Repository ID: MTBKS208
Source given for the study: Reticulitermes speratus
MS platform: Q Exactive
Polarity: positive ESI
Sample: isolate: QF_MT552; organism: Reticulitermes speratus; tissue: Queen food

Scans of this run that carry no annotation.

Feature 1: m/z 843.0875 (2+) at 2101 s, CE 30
>50%: [504.345]
20-50%: [184.074, 505.349]
5-20%: [445.273, 519.244, 603.536, 721.526, 840.515]
<5%: [125.000, 126.415, 132.266, 142.320, 146.982, 150.210, 163.015, 169.786, 190.452, 215.869, 233.407, 251.165, 300.498, 419.773, 520.250, 575.268, 604.542, 606.780, 657.568, 749.502]

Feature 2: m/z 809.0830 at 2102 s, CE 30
>50%: [146.982]
20-50%: [86.097, 625.516]
5-20%: [69.071, 603.536, 604.539, 626.519, 749.507]
<5%: [67.055, 81.070, 83.086, 95.086, 97.102, 109.102, 111.117, 121.102, 135.118, 147.986, 161.878, 262.716, 265.254, 467.255, 504.348, 750.511, 758.113, 793.490]

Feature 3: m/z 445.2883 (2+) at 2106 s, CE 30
>50%: [89.061, 133.086]
20-50%: [102.068, 177.113, 203.128]
5-20%: [73.029, 80.055, 87.045, 91.593, 154.385, 155.098, 175.096, 199.126, 204.132, 221.138, 262.090, 283.175, 293.585, 359.028, 360.029, 519.772, 831.177]
<5%: [83.322, 118.245, 121.102, 121.778, 131.072, 176.471]

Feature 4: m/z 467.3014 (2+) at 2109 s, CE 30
>50%: [89.060, 133.086]
20-50%: [91.595, 177.113]
5-20%: [73.029, 80.055, 82.741, 87.045, 92.831, 102.068, 124.081, 131.070, 155.098, 158.107, 268.393, 306.470, 389.872, 416.419, 597.271]
<5%: [65.758, 66.765, 71.097, 79.485, 80.409, 88.926]

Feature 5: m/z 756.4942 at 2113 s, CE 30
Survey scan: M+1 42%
>50%: [179.983]
20-50%: [136.940]
5-20%: [70.887, 393.769, 528.698]

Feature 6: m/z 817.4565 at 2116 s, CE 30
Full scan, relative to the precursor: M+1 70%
>50%: [75.913, 238.965, 366.911, 379.446, 413.733, 516.600, 521.775, 543.124, 586.687]

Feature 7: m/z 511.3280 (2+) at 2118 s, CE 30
>50%: [89.061, 91.591, 133.086]
20-50%: [177.113]
5-20%: [83.555, 87.045, 87.385, 88.378, 99.081, 107.213, 116.344, 164.105, 178.891, 227.984, 325.292, 456.909]

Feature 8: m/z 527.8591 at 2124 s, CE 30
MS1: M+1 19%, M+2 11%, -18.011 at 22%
>50%: [91.591]
20-50%: [60.117, 61.493, 62.320, 62.608, 90.277, 98.708, 101.231, 104.855, 157.625, 189.660, 209.589, 214.226, 494.822]

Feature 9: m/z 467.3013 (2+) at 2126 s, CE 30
>50%: [89.061, 133.086]
20-50%: [177.113]
5-20%: [73.029, 80.055, 87.045, 91.595, 102.068, 124.081, 131.071, 134.090, 155.100, 175.098, 199.126, 221.138, 283.178]
<5%: [69.349, 70.065, 75.045, 79.988, 87.643, 90.064, 107.071, 131.105, 155.447, 228.551, 415.870, 451.724]

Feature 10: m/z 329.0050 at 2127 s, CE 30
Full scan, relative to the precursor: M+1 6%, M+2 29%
>50%: [98.985]
5-20%: [159.042, 174.993]
<5%: [176.990, 184.970, 220.050]

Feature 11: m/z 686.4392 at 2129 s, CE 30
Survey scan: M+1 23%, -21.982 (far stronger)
>50%: [686.440]
20-50%: [91.058]
5-20%: [73.048, 109.120, 167.056, 225.044, 359.028, 360.027, 361.026, 398.492, 463.937, 478.527, 537.073]
<5%: [54.895]

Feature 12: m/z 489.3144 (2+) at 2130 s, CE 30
>50%: [89.060, 133.086]
20-50%: [91.595, 177.113]
5-20%: [73.029, 80.055, 87.045, 90.064, 91.589, 97.065, 99.045, 102.068, 109.102, 115.076, 124.081, 131.071, 134.090, 146.095, 175.098, 215.370, 225.353, 283.174, 378.427, 462.669, 869.901]
<5%: [76.934]

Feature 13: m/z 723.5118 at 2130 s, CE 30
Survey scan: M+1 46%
>50%: [495.267, 551.329]
20-50%: [439.204, 496.270, 552.333]
5-20%: [55.030, 383.141, 440.207, 607.392, 608.396]
<5%: [57.071, 663.456]

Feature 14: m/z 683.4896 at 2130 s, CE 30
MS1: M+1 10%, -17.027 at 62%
>50%: [496.270, 497.273, 553.336]
20-50%: [359.029, 440.206, 441.210, 498.277, 552.335, 554.340, 609.399]
5-20%: [57.071, 91.058, 239.096, 355.071, 384.144, 442.213, 495.267, 608.394, 610.401, 665.462]
<5%: [167.056, 225.043, 299.062, 385.147, 439.202, 499.281, 551.331, 666.468]

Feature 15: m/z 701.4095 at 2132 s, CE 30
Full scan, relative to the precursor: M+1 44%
>50%: [701.408]
20-50%: [71.094, 317.947, 365.125]

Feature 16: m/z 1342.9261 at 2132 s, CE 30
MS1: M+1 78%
>50%: [495.267, 551.330, 607.392]
20-50%: [552.334, 663.454]
5-20%: [439.204, 496.270, 608.397, 664.459]
<5%: [383.142, 495.151, 495.340, 1224.580, 1288.817]

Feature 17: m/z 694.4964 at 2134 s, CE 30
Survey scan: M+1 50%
>50%: [495.266, 551.331]
20-50%: [439.205, 496.267, 552.334, 607.390]
5-20%: [102.973, 106.875, 129.897, 130.905, 252.765, 299.059, 307.893, 383.143, 608.397]

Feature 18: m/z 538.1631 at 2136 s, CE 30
>50%: [282.279]
20-50%: [167.056, 281.296, 283.283, 299.062, 299.306, 300.062, 301.059]
5-20%: [91.058, 168.056, 169.053, 223.064, 300.310, 346.977, 416.039, 417.037]
<5%: [73.047, 149.045, 225.044, 238.779, 281.054, 302.059, 304.013, 341.838, 344.976, 345.977, 361.027, 418.038]

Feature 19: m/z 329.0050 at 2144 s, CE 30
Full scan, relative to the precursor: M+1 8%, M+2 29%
>50%: [98.985]
5-20%: [159.042, 174.993, 184.970]
<5%: [116.996, 176.989]

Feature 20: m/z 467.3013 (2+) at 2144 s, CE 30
>50%: [89.061, 133.086]
20-50%: [177.112]
5-20%: [73.029, 80.055, 87.045, 91.589, 91.595, 102.068, 146.094, 149.118, 155.099, 329.464, 413.778, 413.834, 697.306]
<5%: [83.899, 84.428, 88.049, 95.664, 102.569, 113.060, 134.090, 138.653, 147.168, 154.516, 273.596, 400.249]

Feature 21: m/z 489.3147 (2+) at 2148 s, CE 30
>50%: [89.061, 133.086]
20-50%: [177.112]
5-20%: [73.029, 76.437, 87.045, 90.064, 91.591, 102.068, 124.081, 125.622, 176.009, 221.138, 413.876, 525.486, 694.801]
<5%: [75.949, 138.821, 149.596]

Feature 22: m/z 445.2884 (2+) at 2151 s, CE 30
>50%: [89.061, 133.086]
20-50%: [177.112, 203.129]
5-20%: [71.086, 73.029, 80.055, 87.045, 91.590, 91.596, 93.034, 102.068, 111.117, 124.082, 139.112, 155.099, 199.126, 221.138, 359.030, 781.211]
<5%: [69.071, 90.064, 91.058, 113.060, 125.097, 149.119, 167.056, 204.130]

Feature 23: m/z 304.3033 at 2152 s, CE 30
>50%: [111.117]
20-50%: [69.071]
5-20%: [112.121, 199.170]
<5%: [71.050]

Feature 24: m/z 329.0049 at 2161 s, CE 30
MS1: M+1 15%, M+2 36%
>50%: [98.985]
5-20%: [174.993, 184.970]
<5%: [116.995, 159.042, 176.990, 263.943]

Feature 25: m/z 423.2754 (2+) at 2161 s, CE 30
>50%: [89.060, 91.593, 133.087]
20-50%: [149.024, 177.113, 251.046]
5-20%: [89.904, 92.607, 97.066, 112.761, 155.099, 191.906, 261.668, 272.841, 274.976, 367.831, 445.329]

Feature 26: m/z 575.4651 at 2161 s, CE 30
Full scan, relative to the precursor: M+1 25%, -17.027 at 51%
>50%: [76.096, 151.014, 287.818, 575.462]
20-50%: [62.983]

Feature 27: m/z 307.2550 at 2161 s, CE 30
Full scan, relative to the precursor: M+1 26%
>50%: [111.117, 112.121]
20-50%: [69.071, 113.124]
5-20%: [70.074, 200.173, 201.176]
<5%: [55.055, 57.071, 71.077, 199.170, 285.029]

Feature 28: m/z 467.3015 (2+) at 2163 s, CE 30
>50%: [89.061, 133.086]
20-50%: [91.592, 177.112]
5-20%: [73.029, 73.065, 80.055, 87.045, 102.068, 107.490, 122.058, 124.081, 155.099, 205.473, 221.138, 318.744, 359.331, 433.893, 527.986]

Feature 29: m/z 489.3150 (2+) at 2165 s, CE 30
>50%: [89.061, 133.086]
20-50%: [177.112]
5-20%: [73.029, 80.055, 87.045, 87.061, 91.590, 91.596, 92.043, 101.031, 102.068, 105.102, 124.081, 127.075, 131.492, 146.094, 155.099, 197.408, 293.727, 300.020, 469.010, 551.534, 661.978]

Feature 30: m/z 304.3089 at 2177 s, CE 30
>50%: [111.117]
20-50%: [69.071]
5-20%: [112.121, 199.170]
<5%: [71.050]

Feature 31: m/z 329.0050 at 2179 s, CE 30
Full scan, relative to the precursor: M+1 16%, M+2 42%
>50%: [98.985]
5-20%: [174.993, 184.969]
<5%: [159.043, 176.989]

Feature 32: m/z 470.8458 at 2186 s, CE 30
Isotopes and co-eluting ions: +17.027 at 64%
>50%: [70.414, 91.594, 175.318, 228.102, 449.425]
20-50%: [56.531, 70.410]

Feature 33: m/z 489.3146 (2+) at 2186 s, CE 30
>50%: [89.061, 133.086]
20-50%: [91.592, 177.113]
5-20%: [73.029, 80.055, 87.045, 96.794, 99.045, 101.060, 123.081, 131.070, 155.099, 164.105, 166.658, 254.725, 258.085, 277.277, 329.841, 344.153, 354.374, 355.196, 382.295, 653.669, 827.704]

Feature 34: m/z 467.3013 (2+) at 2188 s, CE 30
>50%: [89.061, 133.086]
20-50%: [177.112]
5-20%: [73.029, 80.055, 87.045, 91.590, 91.596, 102.068, 124.081, 155.099, 199.126, 221.139, 226.078, 324.949, 385.796, 393.796, 422.808, 784.948, 886.386, 890.482]
<5%: [90.064, 101.061, 157.529, 258.251, 330.699, 353.169, 646.694]

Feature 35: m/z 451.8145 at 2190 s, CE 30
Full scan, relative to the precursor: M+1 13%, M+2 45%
>50%: [93.055, 338.804]
20-50%: [57.034, 75.045, 132.045, 343.129]
5-20%: [150.055, 225.102, 248.811, 269.092, 289.832, 300.824, 304.819, 320.793, 325.122, 356.814, 380.850, 383.799, 410.114, 417.166]

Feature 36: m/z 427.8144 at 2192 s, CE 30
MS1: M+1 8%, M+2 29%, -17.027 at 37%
>50%: [132.830, 141.025, 181.182, 197.982, 225.149, 260.833, 338.805]

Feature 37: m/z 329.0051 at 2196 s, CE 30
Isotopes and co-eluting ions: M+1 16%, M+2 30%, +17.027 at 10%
>50%: [98.985]
5-20%: [159.043, 174.992, 176.990, 184.970]
<5%: [116.995, 264.987]

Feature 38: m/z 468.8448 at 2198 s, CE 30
>50%: [89.060, 133.086]
20-50%: [56.078, 101.028, 121.066, 129.056, 160.902, 320.942]

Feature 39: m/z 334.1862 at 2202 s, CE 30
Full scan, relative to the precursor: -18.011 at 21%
>50%: [95.086, 97.065, 99.045, 101.060, 111.081, 113.060, 133.086, 149.024]
20-50%: [82.942, 89.060, 115.076, 125.060, 151.170, 211.099, 232.923, 250.936]

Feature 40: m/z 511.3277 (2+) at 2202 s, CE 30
>50%: [89.060, 133.086]
20-50%: [91.593, 177.112]
5-20%: [73.029, 75.847, 78.796, 79.334, 120.401, 123.118, 213.191, 325.442, 434.815, 1013.678]

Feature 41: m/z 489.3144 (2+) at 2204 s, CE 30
>50%: [89.061, 133.086]
20-50%: [177.113]
5-20%: [73.029, 75.236, 80.055, 87.045, 91.591, 96.529, 97.065, 102.068, 108.902, 113.060, 124.081, 127.542, 136.984, 188.031, 207.845]

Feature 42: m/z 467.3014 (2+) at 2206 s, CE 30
>50%: [89.060, 133.086]
20-50%: [91.591, 177.112]
5-20%: [73.029, 80.055, 87.045, 102.068, 124.081, 155.098, 268.725, 283.175, 385.800, 458.881, 925.572]
<5%: [71.835, 101.179, 127.046, 163.810, 188.253, 232.392, 240.020, 248.254, 305.802]

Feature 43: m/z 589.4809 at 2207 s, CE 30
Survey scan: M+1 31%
>50%: [424.807, 589.476]
20-50%: [254.905, 564.825]

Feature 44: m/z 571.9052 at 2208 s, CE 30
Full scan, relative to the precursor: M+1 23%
>50%: [299.259, 334.809, 424.802]
20-50%: [57.071, 117.096, 199.889, 313.275]

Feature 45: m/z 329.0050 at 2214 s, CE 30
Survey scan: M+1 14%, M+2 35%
>50%: [98.985]
5-20%: [159.042, 174.993, 184.970]
<5%: [176.990, 264.985]

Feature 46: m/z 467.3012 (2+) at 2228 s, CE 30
>50%: [89.061, 133.086]
20-50%: [177.112]
5-20%: [73.029, 80.055, 87.045, 91.592, 102.068, 134.089, 155.099, 912.349]
<5%: [67.926, 72.931, 81.249, 90.063, 107.071, 109.103, 132.267, 143.087, 146.094, 175.469, 288.258, 385.311, 420.474, 518.205, 567.946, 617.000, 837.840]

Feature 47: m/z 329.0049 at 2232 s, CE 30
>50%: [98.985]
5-20%: [159.042, 174.993, 184.970]
<5%: [116.995, 176.990]

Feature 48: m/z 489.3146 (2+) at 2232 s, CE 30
>50%: [89.061, 133.086]
20-50%: [91.592, 177.113]
5-20%: [73.029, 74.413, 79.419, 80.055, 81.070, 87.045, 102.068, 106.475, 126.087, 136.877, 178.024, 245.589, 514.478]

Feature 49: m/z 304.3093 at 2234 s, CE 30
>50%: [111.117]
20-50%: [69.071]
5-20%: [112.121, 199.170]
<5%: [71.050]

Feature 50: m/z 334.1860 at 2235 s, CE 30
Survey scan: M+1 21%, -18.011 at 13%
>50%: [57.071, 89.060, 97.066, 99.045, 101.061, 113.060, 149.024, 232.923]
20-50%: [63.900, 95.086, 109.065, 125.096, 150.873, 304.059, 304.936]

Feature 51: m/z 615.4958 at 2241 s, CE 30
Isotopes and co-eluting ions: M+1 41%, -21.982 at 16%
>50%: [91.595, 615.493]
20-50%: [91.589, 109.329]
5-20%: [67.169]
